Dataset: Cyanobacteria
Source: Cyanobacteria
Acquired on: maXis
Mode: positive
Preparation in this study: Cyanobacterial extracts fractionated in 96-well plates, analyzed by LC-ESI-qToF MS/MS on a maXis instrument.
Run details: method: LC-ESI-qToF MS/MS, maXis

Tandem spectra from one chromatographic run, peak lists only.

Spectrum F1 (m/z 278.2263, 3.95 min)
109.1003[77]
113.9077[76]
114.9699[71]
119.0987[79]
133.0144[74]
135.1249[76]
141.0452[80]
178.9502[82]
195.9322[80]
198.9660[76]
217.1066[100]
234.1316[83]
234.8996[79]
240.0789[82]
249.0834[71]
256.1182[86]
257.1096[91]
260.0952[77]

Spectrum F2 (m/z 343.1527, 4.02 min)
109.0647[29]
168.8171[42]
168.9748[31]
194.0783[32]
263.0069[34]
263.1683[42]
294.0083[41]
299.0797[30]
299.1680[33]
300.1687[100]
301.1695[29]
302.1365[36]
310.2003[29]
319.1807[31]
321.1279[29]
339.1938[33]
341.1647[36]
341.2088[53]

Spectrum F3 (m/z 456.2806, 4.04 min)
156.0197[22]
182.0359[87]
184.0344[25]
200.0455[89]
202.0421[24]
218.0580[29]
337.1132[31]
343.1312[31]
391.1438[42]
408.2272[50]
414.1595[43]
424.2252[100]
425.2297[63]
426.2235[47]
433.1398[21]
451.1512[22]
453.1660[58]
454.1726[52]

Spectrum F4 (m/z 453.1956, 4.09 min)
97.0661[8]
128.0308[7]
154.0402[7]
156.0197[8]
172.0507[12]
182.0372[54]
200.0476[55]
201.0502[9]
218.0561[33]
343.1281[10]
344.1443[7]
370.2364[9]
391.1483[9]
406.2112[8]
424.2258[100]
425.2328[15]
438.2407[22]
451.1458[7]

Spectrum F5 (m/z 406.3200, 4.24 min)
103.0547[93]
134.0602[76]
135.0758[86]
224.9123[90]
291.8690[90]
296.1716[86]
327.2504[79]
351.1340[90]
351.2571[86]
362.0572[76]
364.0933[98]
364.1313[100]
369.0346[78]
374.1362[90]
386.2844[79]
395.1935[88]
400.2094[88]
404.2664[86]

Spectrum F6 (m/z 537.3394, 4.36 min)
158.9566[86]
169.1244[79]
299.0685[70]
316.1859[100]
331.9934[70]
346.0399[73]
370.1320[67]
405.1523[68]
438.1408[71]
451.3848[70]
452.1926[68]
452.9758[67]
461.1566[68]
475.1100[95]
501.1163[75]
517.1902[73]
534.2996[81]
534.3705[98]

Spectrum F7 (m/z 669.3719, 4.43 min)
207.1960[10]
295.0857[8]
308.0538[7]
310.0652[9]
329.1379[7]
357.1447[100]
358.1484[24]
359.1412[8]
373.1306[7]
377.1621[8]
497.1315[8]
501.2439[8]
580.1426[8]
587.0793[8]
593.2719[8]
593.3785[7]
604.7606[7]
608.0927[7]

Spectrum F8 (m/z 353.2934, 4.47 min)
54.9046[11]
105.0738[10]
128.0686[12]
130.1646[10]
140.1380[10]
161.9835[13]
163.1176[10]
206.9269[10]
236.0396[10]
241.1789[11]
243.2095[21]
259.2240[10]
261.2187[34]
275.0482[10]
313.1837[100]
314.1835[13]
331.1961[35]
336.2591[12]

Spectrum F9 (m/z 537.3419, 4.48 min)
202.1317[90]
211.2601[98]
336.1459[72]
343.8990[69]
357.1456[69]
368.8265[78]
400.1877[88]
405.1671[83]
426.1337[66]
453.1607[84]
472.0858[91]
483.1446[79]
488.6538[72]
496.0982[81]
503.1570[88]
516.1257[88]
517.1141[69]
525.0790[100]

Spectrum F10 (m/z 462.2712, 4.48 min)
195.9807[55]
200.0633[60]
216.1120[65]
246.9954[52]
350.4206[52]
356.1279[66]
359.1799[58]
373.1498[100]
375.1321[60]
413.2030[63]
416.6507[66]
419.1687[87]
420.0124[52]
425.2076[60]
437.1281[82]
440.1979[55]
442.1703[90]
455.1342[75]

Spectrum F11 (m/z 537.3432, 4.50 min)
183.9907[80]
331.9922[82]
351.1247[65]
368.3029[85]
374.7311[93]
401.2271[100]
439.0060[85]
452.2125[68]
461.1634[75]
473.7429[80]
487.2821[77]
497.1390[67]
499.2176[67]
507.3163[72]
512.2945[70]
515.7774[80]
518.2161[65]
528.9846[68]

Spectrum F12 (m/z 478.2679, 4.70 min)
351.1316[35]
352.1372[21]
355.1339[18]
369.1415[41]
370.1436[25]
387.1499[37]
392.1540[17]
393.1615[28]
405.1621[56]
406.1599[37]
410.1688[41]
411.1664[16]
425.1617[23]
428.1735[100]
429.1754[53]
432.1645[17]
446.1812[19]
447.1974[27]

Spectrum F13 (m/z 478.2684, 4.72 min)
351.1302[100]
353.1301[33]
369.1394[98]
371.1331[33]
387.1494[45]
389.1391[30]
392.1530[44]
394.1548[33]
405.1626[89]
406.1685[59]
407.1602[41]
410.1689[70]
423.1642[38]
428.1781[82]
429.1818[91]
433.1496[34]
453.1100[40]
455.1393[30]

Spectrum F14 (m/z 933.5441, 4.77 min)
478.2334[100]
479.2363[26]
480.2303[32]
481.2316[8]

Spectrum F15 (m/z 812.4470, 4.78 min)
266.1581[10]
328.9215[11]
332.1521[9]
343.1320[11]
357.1462[10]
358.1436[12]
359.9687[10]
395.3185[11]
428.1755[9]
442.1657[9]
448.1847[10]
478.2342[100]
479.2409[19]
480.2309[56]
481.2315[16]
753.2983[11]
808.4076[10]
809.3762[25]

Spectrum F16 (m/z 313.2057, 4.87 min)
105.0684[32]
144.0949[28]
159.0114[20]
161.0202[20]
185.0266[100]
229.1178[21]
232.9257[22]
257.1250[30]
260.0130[19]
265.1398[26]
271.1362[22]
272.1377[19]
275.1448[23]
287.0572[18]
292.0822[18]
295.1680[30]
300.0219[20]
310.1181[21]

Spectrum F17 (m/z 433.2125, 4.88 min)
156.0867[9]
243.0554[9]
351.1255[61]
352.1294[18]
357.1432[12]
358.1468[11]
369.1380[44]
370.1381[22]
371.1456[13]
387.1511[100]
388.1567[21]
392.1577[11]
405.1621[34]
406.1618[24]
419.1528[10]
423.1708[19]
428.1776[12]
429.1875[16]

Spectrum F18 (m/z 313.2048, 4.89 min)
71.9279[23]
91.0507[22]
105.0310[22]
105.0730[23]
105.0922[22]
119.0846[21]
159.0967[24]
185.0245[100]
186.0269[22]
199.0475[25]
225.1023[25]
227.9745[33]
230.9678[24]
257.1202[41]
285.1561[26]
301.1567[22]
311.1766[22]
311.2929[21]

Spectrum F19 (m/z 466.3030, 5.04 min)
218.1235[29]
240.0924[35]
323.1512[31]
357.1488[59]
365.4068[31]
410.1170[33]
426.0166[31]
431.1619[30]
436.2155[36]
437.1364[30]
440.1580[34]
442.1849[42]
444.4769[34]
445.9884[35]
447.1601[30]
448.1300[30]
454.1867[30]
464.2383[100]

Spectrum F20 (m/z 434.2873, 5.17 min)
125.1152[39]
223.0731[31]
223.1593[44]
224.1324[51]
255.9785[37]
303.1828[32]
338.2669[100]
355.7478[36]
385.1717[31]
387.1497[50]
389.1576[40]
392.1591[33]
397.6669[34]
400.9991[33]
405.1598[60]
411.1439[32]
431.2565[37]
432.7651[34]

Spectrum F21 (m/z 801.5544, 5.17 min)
316.2054[70]
339.2679[61]
357.1647[67]
359.1337[67]
371.1664[73]
373.2065[64]
411.1600[67]
455.2758[69]
482.2253[62]
554.2297[75]
616.3924[100]
618.3261[70]
702.4371[62]
709.9778[72]
719.3669[78]
765.4033[69]
797.5619[67]
798.5060[66]

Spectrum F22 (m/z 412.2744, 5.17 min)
124.0779[19]
139.1312[16]
181.7863[18]
228.1331[19]
255.2308[15]
288.9202[14]
335.2554[16]
338.2651[43]
352.3406[15]
366.2163[17]
370.1299[14]
371.1585[100]
372.1591[45]
375.6554[16]
387.1425[14]
389.0516[18]
394.7201[18]
401.2542[21]

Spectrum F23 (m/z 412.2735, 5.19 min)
98.9840[12]
101.9236[10]
158.9657[15]
198.0610[14]
253.1401[11]
298.9085[13]
324.0486[10]
338.2657[29]
346.0750[12]
359.1412[11]
371.1634[100]
371.2179[16]
372.1632[72]
379.1810[11]
405.1514[14]
408.1595[13]
409.2305[11]
409.7067[14]

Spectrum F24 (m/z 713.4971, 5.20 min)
274.1339[50]
309.1925[69]
315.1800[79]
347.1753[54]
353.9336[53]
371.1599[100]
384.1510[72]
385.1812[50]
387.1634[59]
399.2398[60]
419.1797[53]
466.8504[55]
483.2657[51]
508.1268[56]
512.3790[67]
538.5965[74]
653.2691[53]
709.4847[51]

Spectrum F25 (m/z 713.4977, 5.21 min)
139.0774[45]
195.0288[54]
235.1320[41]
313.2156[42]
349.1694[41]
371.1615[100]
437.1104[45]
505.1129[43]
573.0745[44]
592.9121[48]
621.1497[55]
637.2114[50]
646.2294[57]
659.7653[57]
677.0765[63]
687.3883[44]
711.3045[48]
711.3629[54]

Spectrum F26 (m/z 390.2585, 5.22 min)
135.1189[27]
172.9909[25]
199.0959[24]
270.1000[29]
283.8993[28]
295.3449[24]
327.2555[22]
331.1765[24]
339.7154[30]
341.1400[22]
347.0458[22]
349.1801[100]
354.3046[24]
366.1556[24]
368.1820[22]
387.2231[27]
387.7057[31]
388.2398[38]

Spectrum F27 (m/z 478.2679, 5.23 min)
166.0377[70]
263.1277[65]
298.0942[66]
326.7700[70]
327.7888[68]
370.1458[62]
387.1476[100]
402.1722[68]
405.1542[96]
410.1683[62]
427.8950[69]
428.1670[90]
429.1843[94]
436.1919[82]
443.1571[62]
459.1613[66]
464.1465[69]
473.8120[77]

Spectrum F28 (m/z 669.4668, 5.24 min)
131.0855[51]
155.0787[51]
186.0884[44]
260.0895[44]
263.1342[51]
269.7537[48]
335.2305[50]
347.1594[55]
352.2478[65]
353.2270[56]
356.9166[59]
358.2599[44]
371.1675[100]
372.1752[63]
478.2274[56]
493.8444[58]
557.2704[50]
667.1105[51]

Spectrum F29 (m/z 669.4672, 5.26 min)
146.0960[70]
199.0399[59]
243.1263[100]
331.2307[54]
339.1841[70]
354.2312[65]
357.1458[68]
371.1523[66]
372.2160[60]
419.3231[55]
439.1517[55]
518.3246[54]
594.5612[77]
597.7501[55]
598.3226[65]
647.7737[59]
648.2853[59]
660.2412[56]

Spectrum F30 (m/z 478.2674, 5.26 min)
185.0773[79]
199.1157[67]
234.9735[69]
249.9876[70]
291.1641[70]
305.1892[69]
307.3553[79]
371.1303[76]
387.1640[70]
403.2104[80]
405.0224[69]
415.6922[71]
418.1463[69]
423.1767[100]
429.1790[63]
442.1760[67]
453.1890[67]
458.1853[96]

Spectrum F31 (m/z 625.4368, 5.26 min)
111.0512[34]
311.1556[33]
332.1734[30]
352.2478[37]
357.1459[39]
371.1596[100]
422.9533[35]
429.9761[30]
442.2387[30]
481.1604[36]
488.0904[35]
534.8403[33]
539.1702[44]
543.1465[31]
565.0765[32]
569.0723[42]
600.7441[34]
623.1852[38]

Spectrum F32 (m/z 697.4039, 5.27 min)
112.0685[5]
129.0363[7]
173.9345[5]
233.1528[5]
265.1866[6]
299.3530[6]
359.1720[6]
371.1618[100]
372.1609[34]
373.1624[8]
439.1642[6]
496.0179[6]
596.2120[6]
625.3978[6]
637.3928[11]
638.3879[6]
654.4150[5]
691.3701[6]

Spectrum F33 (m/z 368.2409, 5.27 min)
113.1348[12]
140.1402[13]
144.0946[14]
160.0089[16]
173.0434[13]
213.0669[14]
214.0601[13]
222.9843[14]
237.0891[12]
327.1965[100]
328.0338[12]
328.2001[36]
329.1942[14]
345.2094[81]
349.8207[13]
365.7105[24]
365.8438[13]
366.2054[13]

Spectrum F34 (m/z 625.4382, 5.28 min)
148.1283[18]
171.0650[18]
177.1140[20]
199.0934[20]
214.1156[27]
287.1576[19]
298.2731[19]
368.6812[19]
371.1599[100]
408.6872[19]
418.0001[18]
513.2544[38]
556.1251[17]
567.3069[17]
579.2656[18]
584.7190[18]
592.6417[18]
623.3942[23]

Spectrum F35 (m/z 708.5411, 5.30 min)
159.1192[31]
233.1957[27]
313.2760[26]
338.2578[27]
357.1454[56]
371.1663[100]
372.1541[27]
397.2354[31]
400.1955[32]
410.2818[29]
511.3582[26]
569.1103[28]
572.1516[27]
635.2248[27]
649.1777[27]
695.0588[28]
705.3227[46]
706.3241[30]

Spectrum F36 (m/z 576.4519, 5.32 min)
165.0880[43]
209.1109[39]
233.1971[38]
263.1285[59]
277.2258[50]
301.1739[45]
340.2701[36]
353.2648[38]
359.2139[38]
371.1660[40]
372.1703[44]
412.8535[35]
469.2496[60]
471.3339[38]
511.2010[53]
517.2113[40]
559.3785[100]
560.3953[57]

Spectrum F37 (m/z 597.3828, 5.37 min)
207.0480[52]
215.9042[43]
289.1610[43]
306.0034[44]
338.2651[87]
349.0882[46]
371.1592[51]
401.1714[51]
433.1305[40]
497.1595[56]
533.1485[43]
553.3093[100]
554.3297[49]
555.3418[57]
582.2628[52]
591.0878[43]
594.2754[63]
595.3893[59]

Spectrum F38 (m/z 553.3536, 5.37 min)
157.8116[52]
224.9082[58]
295.1566[55]
352.3228[57]
371.1637[74]
383.1640[77]
419.1808[65]
427.1793[68]
472.2068[54]
487.3261[59]
509.2730[100]
512.1956[68]
517.1251[62]
531.1058[61]
533.1209[55]
535.7154[58]
550.3309[55]
551.3516[97]

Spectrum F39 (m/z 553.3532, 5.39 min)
209.1941[100]
213.0946[81]
263.1245[72]
277.1109[81]
339.2647[84]
351.1656[90]
371.4447[72]
383.1641[69]
401.7572[72]
419.1767[69]
420.2159[71]
465.2659[84]
466.2537[72]
495.7166[76]
509.2855[91]
531.1248[78]
532.1469[78]
551.3440[71]

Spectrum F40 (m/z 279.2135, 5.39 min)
125.0308[5]
145.0144[5]
146.0166[4]
163.0248[6]
187.0218[4]
195.1401[3]
197.1187[4]
207.0525[7]
215.0628[4]
225.1289[4]
233.0632[5]
241.1600[3]
247.1703[4]
250.0253[4]
255.1422[4]
277.0970[6]
277.1555[100]
277.2534[4]

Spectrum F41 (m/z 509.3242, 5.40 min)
154.1928[38]
181.9798[38]
233.0801[40]
237.1105[39]
245.1129[51]
277.1540[39]
289.0830[41]
299.1911[54]
341.0520[46]
344.0388[41]
351.1394[44]
371.1579[100]
416.6908[41]
424.1696[40]
442.1048[41]
465.2458[70]
467.1571[40]
467.8061[41]

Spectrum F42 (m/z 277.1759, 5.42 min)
122.8510[43]
123.1158[41]
145.0142[59]
147.8886[49]
152.0654[62]
154.0694[47]
171.0419[39]
174.0700[59]
181.0390[44]
189.0452[84]
207.0529[45]
219.1236[42]
230.7711[51]
233.0709[48]
251.0830[100]
257.1328[43]
259.1726[41]
270.0873[56]

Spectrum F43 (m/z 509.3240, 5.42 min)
155.0168[57]
233.0815[48]
255.1360[48]
277.1538[49]
326.9681[43]
351.1845[48]
365.1489[65]
371.1608[100]
396.2563[44]
401.1685[43]
403.2346[43]
437.1859[53]
451.1459[44]
460.1924[53]
462.1592[64]
467.1611[55]
468.1637[77]
474.8177[51]

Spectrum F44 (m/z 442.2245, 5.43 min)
121.9773[8]
139.0240[8]
159.1347[8]
209.1166[12]
227.1255[11]
233.1880[18]
271.1520[8]
278.1530[8]
285.1761[9]
315.1796[100]
371.1611[20]
401.1703[8]
402.0579[8]
406.7036[8]
419.1762[16]
424.2162[8]
427.3048[94]
428.3039[45]

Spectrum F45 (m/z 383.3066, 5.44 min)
93.0670[3]
119.0490[4]
121.0651[19]
133.0874[10]
149.0991[4]
165.0897[11]
177.1200[4]
183.1013[6]
209.1151[13]
227.1281[6]
233.1923[6]
253.1858[4]
271.1539[100]
272.1580[23]
273.1613[5]
277.2165[5]
362.0678[3]
381.2550[3]

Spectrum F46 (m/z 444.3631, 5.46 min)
121.0645[8]
147.0784[6]
165.0882[8]
177.1304[7]
209.1150[7]
222.9702[6]
233.1282[9]
277.2200[6]
315.1795[89]
316.1831[13]
321.2390[6]
365.1417[12]
383.1548[14]
401.1629[15]
419.1800[10]
427.3042[100]
428.3099[31]
429.3177[6]

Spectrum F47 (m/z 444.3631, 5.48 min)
121.0633[13]
147.0806[8]
165.0927[7]
177.1093[5]
209.1166[7]
233.1268[6]
271.1555[6]
277.2166[8]
315.1791[97]
316.1805[33]
317.1776[8]
337.1588[6]
365.1419[12]
383.1579[13]
401.1637[12]
419.1751[11]
427.3042[100]
428.3060[27]

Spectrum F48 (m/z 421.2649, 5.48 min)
111.0828[31]
217.8178[33]
233.1259[28]
263.1333[37]
268.1581[33]
269.0191[37]
277.1012[32]
292.8679[30]
293.1677[36]
313.2056[34]
325.1787[41]
353.1151[30]
357.0259[37]
383.1519[58]
384.1638[38]
391.6827[29]
401.1667[53]
419.1783[100]

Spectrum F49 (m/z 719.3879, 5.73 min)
76.0909[6]
158.9639[6]
226.9544[7]
287.1348[7]
349.2189[7]
365.1485[7]
370.7863[7]
371.1613[100]
372.1648[14]
373.1612[10]
374.1581[12]
377.1896[10]
383.1569[7]
389.1750[11]
439.2028[7]
509.1521[8]
705.3594[6]
715.4684[7]

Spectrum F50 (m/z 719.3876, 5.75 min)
135.0546[5]
225.1623[5]
344.2501[6]
371.1612[100]
372.1616[26]
373.1563[17]
374.1774[6]
389.1688[5]
399.2017[5]
407.1929[6]
569.0772[5]
580.7187[5]
603.9542[6]
608.2064[4]
620.2543[5]
631.1851[6]
702.4663[5]
717.4824[8]

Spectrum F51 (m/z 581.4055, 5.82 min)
145.1050[64]
155.0645[100]
206.1697[64]
210.1199[60]
292.1135[71]
307.1858[71]
310.1259[78]
331.1746[73]
388.2537[65]
433.0161[78]
440.8400[73]
441.7303[75]
532.1172[62]
532.2549[78]
541.1196[70]
552.1129[76]
553.1374[62]
579.7756[76]

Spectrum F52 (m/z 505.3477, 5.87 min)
166.0872[32]
371.1624[68]
379.1136[37]
401.1596[40]
404.9883[28]
424.1460[31]
424.1849[33]
432.1637[29]
435.1431[35]
439.1470[67]
440.1489[47]
442.1920[40]
458.1661[45]
467.1471[28]
500.2438[28]
502.2715[45]
503.2833[34]
503.3517[100]

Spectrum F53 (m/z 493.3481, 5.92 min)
222.1657[22]
287.1520[26]
313.2747[100]
331.2825[33]
362.6511[21]
365.1435[22]
367.1517[26]
382.1958[25]
383.1556[38]
401.1686[55]
402.1631[23]
407.1852[20]
419.1736[68]
424.1821[26]
424.7369[22]
438.1988[24]
441.7424[26]
442.1909[51]

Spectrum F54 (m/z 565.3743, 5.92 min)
226.9606[78]
241.9897[68]
371.1574[62]
393.2014[62]
413.1699[73]
419.1656[63]
442.9268[85]
450.1424[63]
481.2494[70]
494.8149[70]
500.1542[67]
501.1739[75]
504.0915[100]
520.5623[73]
555.1464[68]
562.2203[72]
562.4137[85]
563.2918[92]

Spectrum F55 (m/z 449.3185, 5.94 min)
171.0576[14]
365.1445[25]
366.1449[18]
367.9348[14]
371.1619[23]
383.1558[56]
384.1604[21]
385.1749[14]
401.1646[100]
402.1736[22]
409.1549[13]
419.1768[47]
424.1844[21]
430.2013[14]
437.1825[27]
442.2012[21]
443.7393[13]
447.3061[12]

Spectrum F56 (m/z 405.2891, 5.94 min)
95.0858[75]
118.9719[77]
127.0350[68]
133.0410[89]
140.9876[75]
142.0631[91]
145.1000[87]
157.0604[75]
258.2130[72]
293.1355[74]
363.1891[72]
383.1672[94]
384.1548[100]
384.1938[91]
385.0133[79]
389.1789[77]
400.0332[70]
401.1597[72]

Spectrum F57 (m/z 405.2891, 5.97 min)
158.9965[42]
234.9222[57]
256.9865[100]
260.0997[60]
260.9251[54]
333.1722[45]
354.4368[67]
359.9048[48]
365.1459[53]
383.1510[53]
383.6789[49]
384.1897[43]
392.1679[61]
401.1736[55]
403.1960[64]

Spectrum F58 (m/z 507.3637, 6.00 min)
112.0478[15]
117.0718[16]
171.0660[14]
190.0924[13]
213.1592[13]
232.0945[16]
240.9618[15]
294.9529[17]
397.1728[13]
399.1343[14]
401.1683[14]
439.1488[15]
441.2614[14]
442.1354[15]
458.2292[15]
485.1815[15]
492.2502[15]
505.3142[100]

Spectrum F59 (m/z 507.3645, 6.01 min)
183.0989[20]
197.0887[13]
230.1105[13]
232.1340[14]
254.1461[13]
278.1829[11]
324.0395[11]
365.1527[13]
371.1605[15]
419.1656[17]
422.2144[11]
440.1558[13]
449.2478[13]
453.6915[12]
461.1664[13]
465.1723[16]
485.7167[12]
505.3139[100]

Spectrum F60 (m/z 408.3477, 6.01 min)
219.0300[43]
290.8935[39]
308.8443[60]
311.9926[47]
321.1767[46]
328.6515[51]
336.8622[49]
361.9959[47]
365.0804[42]
366.1001[51]
367.2280[46]
371.1653[40]
383.0327[42]
383.1652[29]
405.2648[93]
406.1821[44]
406.2672[100]
406.7196[43]
